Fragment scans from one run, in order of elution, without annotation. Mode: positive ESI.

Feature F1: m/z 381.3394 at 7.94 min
#mz	I %
95.007	14
111.037	100
112.039	7
113.017	26
127.033	33
129.048	79
131.026	9
145.044	39
146.045	9
193.054	15
209.048	23
345.271	8
347.287	15
348.292	6
363.318	53
364.322	12
365.296	19
366.300	6

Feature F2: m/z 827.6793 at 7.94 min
#mz	I %
353.266	85
354.269	18
355.274	3
363.218	4
433.299	8
479.213	4
481.211	3
494.371	7
494.873	5
495.370	6
497.379	100
498.382	39
499.381	11
511.359	3
825.642	3

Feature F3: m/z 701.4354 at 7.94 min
#mz	I %
179.001	4
196.973	6
200.972	4
214.985	14
353.265	4
367.262	8
368.268	4
369.281	4
433.295	5
643.586	3
697.390	4
697.539	4
698.394	24
698.533	6
699.407	100
699.491	13

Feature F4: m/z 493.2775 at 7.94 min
#mz	I %
121.015	93
122.014	18
137.009	100
139.005	29
153.003	74
155.002	20
155.018	22
171.015	47
178.999	18
205.108	18
221.102	28
223.119	26
224.951	41
238.968	31
239.112	26
240.949	25
242.961	18
256.977	22

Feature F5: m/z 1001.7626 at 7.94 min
#mz	I %
433.296	5
493.268	4
497.384	3
509.341	4
511.359	100
512.361	40
513.365	23
514.371	5
525.338	11
525.408	4
526.340	3
527.353	18
528.352	4
529.363	5
551.266	30
552.268	9
553.265	5

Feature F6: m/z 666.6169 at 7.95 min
#mz	I %
121.014	100
122.014	16
137.010	84
153.004	63
171.014	34
347.231	13
367.263	20
373.293	31
374.301	13
391.305	86
392.307	31
393.307	14
407.300	19
625.571	18
633.511	18
643.584	52
644.587	23
651.519	23

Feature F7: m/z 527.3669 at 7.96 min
#mz	I %
525.339	100

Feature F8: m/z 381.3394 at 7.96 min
#mz	I %
95.006	14
111.037	100
112.037	8
113.016	14
113.035	4
127.033	42
129.048	85
130.050	8
131.028	10
145.043	45
193.052	11
209.048	15
345.270	6
347.286	13
348.292	5
363.319	38
364.323	8
365.299	13

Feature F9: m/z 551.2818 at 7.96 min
#mz	I %
73.046	38
137.011	85
153.004	35
171.013	35
194.998	39
196.975	50
214.986	68
221.106	30
225.042	29
239.115	31
256.973	28
267.000	36
299.062	32
386.260	57
386.753	32
387.260	34
549.282	100
549.342	52

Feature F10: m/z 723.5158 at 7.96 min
#mz	I %
171.013	3
389.762	4
391.305	4
398.267	5
398.771	3
475.403	5
720.462	4
721.483	100

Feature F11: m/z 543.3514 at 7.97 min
#mz	I %
137.009	8
153.004	5
211.127	4
321.323	5
379.314	20
380.314	9
523.327	5
523.409	46
524.412	20
525.411	7
540.320	24
540.373	6
541.330	100
541.420	29

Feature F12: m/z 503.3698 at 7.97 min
#mz	I %
121.014	25
137.009	100
138.007	17
139.006	23
153.004	82
155.018	26
171.014	43
221.103	44
239.113	54
240.114	14
321.223	17
323.241	28
339.230	60
340.233	24
467.337	38
483.331	15
501.250	19
501.375	14

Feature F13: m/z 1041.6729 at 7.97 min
#mz	I %
511.359	100
512.362	36
513.372	28
514.376	13
515.371	5
525.340	15
526.339	4
527.351	16
528.355	7
539.314	6
540.318	4
541.330	11
542.334	5
549.283	6
551.265	43
552.267	20
553.269	12
573.376	4

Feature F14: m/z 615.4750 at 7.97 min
#mz	I %
140.068	25
179.003	28
180.982	7
194.998	19
197.009	12
210.990	7
213.007	13
229.000	11
263.095	7
281.107	17
289.200	7
293.132	11
305.245	8
307.209	14
449.275	5
449.771	7
612.359	22
613.370	100

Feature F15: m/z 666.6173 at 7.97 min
#mz	I %
121.014	100
137.009	68
138.010	10
153.004	32
155.020	12
171.014	18
321.224	10
347.235	11
373.297	25
389.286	11
391.304	68
392.306	21
393.303	11
407.301	21
633.511	11
643.582	22
644.590	14
651.513	13

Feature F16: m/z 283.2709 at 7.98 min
#mz	I %
67.054	13
69.070	15
71.049	14
79.055	22
81.070	34
83.085	27
85.028	100
91.053	13
93.069	17
95.086	38
97.065	26
105.071	10
109.101	24
114.951	11
116.968	13
123.117	12
137.005	17
174.949	10

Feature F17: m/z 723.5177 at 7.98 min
#mz	I %
389.766	3
398.772	5
475.398	4
482.331	4
483.821	3
721.484	100

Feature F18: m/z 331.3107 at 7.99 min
#mz	I %
77.005	4
104.981	8
118.998	8
121.014	100
122.014	16
123.009	90
124.010	14
125.005	5
137.008	78
138.008	6
139.005	51
141.019	9
153.004	36
154.999	16
155.019	14
157.015	18
171.014	25
173.010	15

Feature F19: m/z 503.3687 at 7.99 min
#mz	I %
95.085	12
118.999	11
121.014	23
123.010	13
137.009	100
139.006	12
153.004	63
155.004	13
171.014	39
221.103	30
239.113	46
321.225	12
323.238	17
339.228	45
340.229	11
467.338	21
483.330	11
501.374	11

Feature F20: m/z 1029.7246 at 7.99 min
#mz	I %
511.361	9
512.364	3
525.339	89
526.341	36
527.355	94
528.355	36
529.356	12
535.365	6
539.319	7
539.388	5
541.334	13
543.337	4
551.267	100
552.268	49
553.268	35
554.268	9
555.260	5
559.514	3

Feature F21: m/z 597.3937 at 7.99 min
#mz	I %
164.986	38
179.001	100
180.980	43
194.996	71
196.976	17
197.012	48
198.987	13
210.991	31
213.008	36
214.986	17
228.999	30
249.081	20
263.093	20
265.072	14
273.174	18
281.105	23
433.298	17
595.416	54

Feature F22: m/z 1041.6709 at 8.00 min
#mz	I %
434.297	4
511.358	100
512.361	40
513.371	35
514.369	11
515.374	4
525.341	19
526.339	6
527.350	20
528.355	4
539.314	7
541.334	8
549.287	5
551.267	53
552.269	21
553.263	12
555.377	4
573.376	4

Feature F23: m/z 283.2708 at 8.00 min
#mz	I %
67.053	12
68.059	10
69.069	30
71.050	15
79.054	20
81.071	40
83.049	16
83.086	23
85.029	100
86.032	18
91.055	13
93.070	24
95.085	41
96.090	11
97.066	19
97.098	10
107.085	20
153.002	11

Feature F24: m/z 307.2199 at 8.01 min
#mz	I %
75.027	6
104.981	5
118.998	24
119.999	6
121.015	100
122.014	12
122.993	3
123.011	9
137.008	68
138.008	9
138.989	8
153.003	37
154.005	9
155.017	12
157.019	4
171.015	29
226.953	3
305.154	4

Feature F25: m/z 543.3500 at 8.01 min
#mz	I %
137.008	5
153.004	5
321.328	5
379.314	18
380.318	6
523.330	4
523.409	33
524.409	13
525.408	8
540.319	21
540.397	6
541.329	100
541.418	19

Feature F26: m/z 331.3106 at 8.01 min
#mz	I %
79.002	6
104.980	5
118.999	10
121.014	100
122.015	16
123.009	96
124.009	7
137.009	60
138.007	7
139.005	57
140.006	6
153.004	26
154.005	7
155.001	25
155.017	17
157.014	19
171.014	27
173.011	19

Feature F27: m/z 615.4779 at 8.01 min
#mz	I %
140.068	30
179.002	32
180.984	7
194.995	27
197.009	10
210.991	8
213.008	17
214.984	7
229.000	14
263.095	15
281.107	30
302.135	9
307.214	9
333.281	6
529.323	8
599.431	9
612.363	33
613.365	100

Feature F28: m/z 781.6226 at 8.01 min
#mz	I %
223.117	16
289.200	23
303.230	16
305.245	100
306.249	22
307.212	47
307.260	40
308.214	15
449.766	15
457.388	35
473.293	15
475.398	86
476.402	23
497.379	53
498.385	20
601.488	18
602.482	15
767.625	14

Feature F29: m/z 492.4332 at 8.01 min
#mz	I %
121.013	21
137.009	43
153.005	32
203.093	25
221.102	48
223.114	34
239.112	69
240.113	25
241.112	27
371.279	25
389.289	37
390.293	21
433.298	21
471.349	26
473.379	42
475.397	49
489.280	100
490.282	70

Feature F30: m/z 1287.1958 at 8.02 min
#mz	I %
625.574	15
626.579	9
627.574	3
643.586	100
644.588	52
645.589	17
646.585	5
809.671	4
810.663	3
937.854	29
938.863	21
939.855	11
940.863	4
1250.137	6
1251.136	5
1252.178	4

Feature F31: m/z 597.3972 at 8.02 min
#mz	I %
164.986	20
179.001	100
180.982	21
194.995	54
197.012	35
210.992	24
213.007	27
229.003	17
249.080	18
263.096	21
267.087	19
281.102	26
433.298	11
434.298	13
435.277	12
513.345	12
595.408	51
595.546	12

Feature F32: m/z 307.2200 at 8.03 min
#mz	I %
75.027	5
104.982	16
118.998	29
119.995	4
121.013	100
122.014	12
122.994	7
123.010	8
137.009	62
138.010	3
139.008	9
153.003	36
154.004	5
155.020	17
156.996	5
171.014	24
176.945	4

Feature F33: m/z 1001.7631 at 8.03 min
#mz	I %
433.299	6
493.264	5
497.379	9
511.279	5
511.360	100
512.362	44
513.367	23
514.368	9
525.338	9
525.409	9
526.339	4
527.352	22
528.354	9
529.365	5
551.267	31
552.271	14
553.264	7
554.270	4

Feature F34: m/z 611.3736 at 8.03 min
#mz	I %
140.069	35
153.007	10
179.000	26
180.983	12
194.998	27
196.976	15
197.010	25
205.107	10
213.006	15
229.002	12
263.094	18
281.099	18
293.128	12
305.244	20
307.212	19
355.073	17
609.339	100
609.416	35

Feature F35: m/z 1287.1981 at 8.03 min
#mz	I %
625.574	22
626.570	10
643.583	100
644.583	55
645.588	18
646.594	4
809.658	4
811.573	4
937.857	28
938.853	27
939.850	13
940.857	4
1250.125	7
1251.133	7
1252.160	3

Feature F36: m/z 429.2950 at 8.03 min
#mz	I %
164.986	51
179.001	100
180.000	3
180.981	36
182.995	5
194.996	61
196.975	14
197.012	38
198.991	17
210.991	20
213.007	29
214.987	18
229.001	27
247.011	4
249.079	11
263.092	4
267.089	6
339.228	11

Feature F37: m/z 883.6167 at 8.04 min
#mz	I %
398.269	26
398.774	14
407.297	13
411.289	12
433.296	100
434.296	30
435.295	15
457.388	21
473.291	28
475.398	79
476.398	40
497.382	14
511.356	48
512.362	19
513.373	27
561.360	14
577.391	17
881.566	23

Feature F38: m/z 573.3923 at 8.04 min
#mz	I %
137.007	16
211.027	15
213.007	15
254.137	13
263.141	61
272.145	23
293.143	13
305.244	11
410.279	54
410.779	24
411.275	23
413.282	31
419.275	14
535.364	12
553.446	14
570.355	19
570.392	18
571.327	100

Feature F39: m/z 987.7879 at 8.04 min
#mz	I %
433.294	4
455.300	7
487.270	8
497.312	4
509.346	6
511.276	4
511.359	100
512.363	42
513.371	74
514.378	25
515.372	13
525.339	23
526.342	8
527.352	20
528.353	8
529.355	5
575.359	5
641.483	6

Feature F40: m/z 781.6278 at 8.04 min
#mz	I %
179.002	17
194.996	17
223.120	19
289.201	29
303.227	17
305.245	88
307.211	64
307.259	45
449.284	18
457.389	30
473.287	26
475.398	100
476.396	21
497.381	51
498.383	16
601.481	23
767.615	19
768.622	15

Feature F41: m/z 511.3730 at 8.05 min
#mz	I %
137.008	62
153.004	31
171.014	17
224.952	97
225.952	18
226.950	19
238.968	100
239.003	28
239.967	35
240.946	95
241.949	19
242.960	54
254.963	50
254.998	20
256.978	90
309.044	39
325.041	19
509.344	55

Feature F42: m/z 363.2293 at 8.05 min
#mz	I %
179.001	100
180.001	18
180.997	12
193.017	83
193.051	12
194.017	20
194.996	76
195.995	12
197.011	34
209.013	42
209.047	12
210.991	25
211.027	60
212.026	13
213.007	24
227.023	47
228.021	7
229.001	27

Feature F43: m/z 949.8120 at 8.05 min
#mz	I %
205.107	3
457.388	31
458.392	11
459.389	4
473.290	48
474.292	19
475.280	10
475.398	100
476.274	3
476.400	40
477.399	14
478.402	3
479.208	11
487.268	4
601.483	13
602.483	7
769.672	11
770.674	6

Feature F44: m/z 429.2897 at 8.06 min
#mz	I %
149.045	4
164.986	52
179.001	100
180.980	36
182.996	4
194.996	64
196.976	16
197.012	35
198.991	17
210.991	18
213.007	31
214.986	18
229.001	27
249.080	8
267.090	5
339.227	18
340.232	4

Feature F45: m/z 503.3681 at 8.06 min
#mz	I %
121.014	14
137.009	100
139.007	22
153.003	58
155.000	13
155.018	16
171.014	37
179.004	11
221.101	31
239.113	39
321.224	12
323.238	10
339.229	42
340.231	19
467.340	31
483.329	14
501.247	13
501.336	13

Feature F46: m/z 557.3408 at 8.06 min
#mz	I %
137.009	34
153.002	24
155.019	10
171.015	12
221.105	8
223.064	12
225.044	17
239.110	12
293.142	15
323.234	11
355.065	10
525.338	8
537.412	9
541.390	9
554.264	12
554.370	43
555.302	10
555.388	100

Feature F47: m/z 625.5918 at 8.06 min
#mz	I %
121.014	13
137.009	8
153.004	5
391.305	6
477.987	4
540.006	13
558.015	4
622.026	100
623.029	25
623.348	6
624.032	6

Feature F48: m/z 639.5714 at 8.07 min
#mz	I %
121.014	100
137.009	77
140.067	8
153.003	61
155.019	11
171.014	39
207.103	7
307.260	20
308.262	7
373.297	14
389.290	8
391.307	71
392.305	11
407.302	13
408.309	7
601.484	10
637.334	7
637.416	23

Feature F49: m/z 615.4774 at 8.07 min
#mz	I %
140.068	29
179.002	31
180.004	7
194.997	24
196.978	8
197.009	12
210.992	9
213.006	18
229.001	14
263.095	16
281.105	9
283.083	7
305.242	9
307.211	10
449.265	7
599.430	7
612.360	28
613.368	100

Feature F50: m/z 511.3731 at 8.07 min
#mz	I %
137.009	35
153.003	33
171.014	17
224.952	79
238.968	100
239.003	24
239.967	21
240.948	68
242.961	36
254.963	50
255.000	20
256.979	74
257.979	17
260.976	18
309.046	22
325.039	16
327.055	17
509.342	52

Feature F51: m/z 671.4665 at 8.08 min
#mz	I %
137.009	4
153.004	4
407.299	4
633.503	3
651.519	4
653.438	6
669.435	100

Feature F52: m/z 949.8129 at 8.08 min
#mz	I %
391.304	4
457.388	30
458.391	11
459.391	4
473.290	42
474.291	16
475.281	10
475.398	100
476.401	40
477.399	12
479.211	9
487.267	3
601.485	13
602.486	5
603.483	3
769.671	9
770.671	5

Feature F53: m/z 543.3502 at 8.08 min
#mz	I %
69.045	4
137.008	9
153.003	3
211.129	5
321.325	6
379.316	24
380.315	5
523.325	5
523.408	41
524.410	19
525.409	8
540.318	19
541.331	100
541.420	22

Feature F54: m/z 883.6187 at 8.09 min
#mz	I %
389.770	10
429.304	11
433.298	100
434.302	39
435.304	11
457.391	32
473.289	10
474.287	10
475.398	72
476.399	27
477.400	18
479.204	12
511.362	21
513.370	25
525.338	12
577.393	9
845.676	9
881.564	26

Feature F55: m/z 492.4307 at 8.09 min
#mz	I %
137.008	64
139.006	26
153.003	43
171.014	26
205.106	28
221.102	40
223.114	32
239.112	56
240.115	26
241.111	33
389.288	51
433.295	30
455.370	25
471.353	55
473.380	43
475.396	44
489.279	100
490.281	84

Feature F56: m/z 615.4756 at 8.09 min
#mz	I %
140.069	17
179.002	40
180.002	7
194.996	24
197.010	12
213.006	8
229.004	10
263.093	10
281.104	16
289.206	7
294.129	7
297.103	6
302.125	8
307.210	9
599.432	9
612.358	32
613.371	100
613.442	13

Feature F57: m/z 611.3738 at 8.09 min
#mz	I %
137.009	9
140.068	24
179.001	30
194.995	14
197.009	10
213.006	21
229.001	18
263.095	14
266.999	12
281.105	10
289.203	10
305.247	15
307.209	25
355.069	13
608.432	9
609.264	8
609.336	100
609.418	36

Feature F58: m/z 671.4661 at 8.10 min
#mz	I %
121.014	5
123.011	4
137.008	4
153.003	6
407.301	4
653.437	4
668.424	4
669.433	100

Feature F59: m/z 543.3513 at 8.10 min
#mz	I %
69.044	3
137.010	5
211.125	4
321.325	5
379.312	23
380.314	5
523.324	4
523.408	44
524.411	18
525.411	11
540.319	18
540.389	4
541.330	100
541.416	22

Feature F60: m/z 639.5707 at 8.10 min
#mz	I %
118.997	10
121.013	88
137.009	100
153.002	55
155.019	26
171.015	52
194.996	18
207.102	12
225.113	21
281.105	12
373.297	37
389.286	13
391.306	90
407.300	20
601.482	12
637.119	12
637.395	15
637.438	21

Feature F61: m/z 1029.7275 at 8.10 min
#mz	I %
511.358	9
525.337	80
526.338	29
527.353	100
528.355	35
529.356	11
535.363	7
536.367	4
539.316	4
539.388	5
541.331	11
542.332	4
543.338	4
551.264	88
552.268	56
553.265	33
554.267	10
555.273	4

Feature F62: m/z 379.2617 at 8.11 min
#mz	I %
73.048	12
111.038	18
129.051	19
164.988	15
179.001	21
180.983	11
193.018	27
193.053	77
194.054	11
194.994	25
195.052	9
209.012	17
209.048	100
210.050	15
210.994	11
211.032	12
213.007	12
227.020	12

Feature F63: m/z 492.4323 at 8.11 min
#mz	I %
137.008	51
153.004	41
171.015	41
203.092	42
205.108	37
221.103	64
223.115	35
239.113	92
240.114	32
371.277	41
389.290	61
433.297	41
455.371	40
471.351	63
473.378	70
475.399	36
489.278	100
490.282	97

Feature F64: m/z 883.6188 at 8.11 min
#mz	I %
389.268	11
391.319	15
398.269	22
407.301	11
433.296	100
434.299	43
435.294	14
455.297	12
457.389	18
458.386	12
475.397	68
476.401	30
477.400	12
511.358	34
513.373	18
579.378	13
879.558	15
881.572	16

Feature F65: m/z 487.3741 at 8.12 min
#mz	I %
81.070	6
95.086	7
118.998	17
121.014	24
137.009	100
138.009	11
139.005	9
153.003	70
154.003	7
155.018	19
171.014	40
203.091	8
221.102	20
239.113	24
323.239	7
467.334	12
468.338	6
469.349	13

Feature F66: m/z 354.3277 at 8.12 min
#mz	I %
59.032	9
61.011	89
73.046	9
75.027	50
77.006	25
81.070	10
85.047	41
97.046	41
98.050	8
99.063	100
101.043	39
111.062	38
113.079	27
115.057	9
117.073	43
125.078	9
127.096	9
131.088	10

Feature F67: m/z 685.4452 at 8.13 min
#mz	I %
121.014	4
137.010	4
153.003	4
353.283	22
354.286	6
391.303	7
643.591	5
682.397	5
682.442	3
683.411	100

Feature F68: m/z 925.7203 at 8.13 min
#mz	I %
433.296	100
434.299	37
435.298	17
436.296	3
473.290	15
474.291	6
479.210	4
601.482	4

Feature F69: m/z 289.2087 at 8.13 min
#mz	I %
75.026	6
104.983	16
105.982	6
118.998	44
119.998	4
121.014	100
122.014	11
122.993	5
123.011	10
137.008	82
138.009	14
138.986	8
139.007	9
153.004	46
154.001	9
155.017	13
171.015	20
172.015	6

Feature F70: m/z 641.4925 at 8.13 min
#mz	I %
121.014	100
122.014	12
137.009	77
138.009	11
140.068	10
153.003	51
154.005	8
155.018	18
171.014	35
179.000	8
207.102	11
373.294	20
391.304	87
392.305	23
407.300	10
625.573	15
639.430	14
639.552	19

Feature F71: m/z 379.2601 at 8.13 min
#mz	I %
73.047	9
111.038	10
129.050	11
179.000	28
193.019	14
193.053	100
194.055	19
194.996	11
195.056	9
197.007	9
209.013	15
209.048	74
210.047	9
211.028	10
211.058	13
213.008	18
225.043	9
229.000	8

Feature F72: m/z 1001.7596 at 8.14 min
#mz	I %
433.299	7
497.308	3
497.380	8
511.272	5
511.358	100
512.360	37
513.366	23
514.371	6
525.336	7
525.405	6
526.341	3
527.355	17
528.355	6
529.366	5
549.290	4
551.267	28
552.268	11
553.266	6

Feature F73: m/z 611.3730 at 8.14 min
#mz	I %
140.067	17
179.000	22
180.979	14
194.995	21
197.012	17
213.006	16
229.003	15
239.112	10
263.094	10
281.107	13
305.241	11
307.209	13
355.070	13
608.328	13
608.432	10
609.337	100
609.396	36
609.433	37

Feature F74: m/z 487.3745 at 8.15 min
#mz	I %
95.086	9
109.101	7
118.998	15
121.014	23
134.993	8
137.009	100
138.009	13
139.006	9
153.004	62
154.004	8
155.018	21
171.014	44
221.102	18
239.113	21
323.238	7
413.288	6
467.335	11
469.350	6

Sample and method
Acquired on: maXis
Study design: Stool and serum metabolomes of patients with inflammatory bowel disease (Crohn's disease, ulcerative colitis) and healthy controls were profiled by untargeted LC-MS/MS. The design compares disease groups and sample types to find molecular signatures of Crohn's disease location and severity.
Sample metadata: run type: blank
Dataset: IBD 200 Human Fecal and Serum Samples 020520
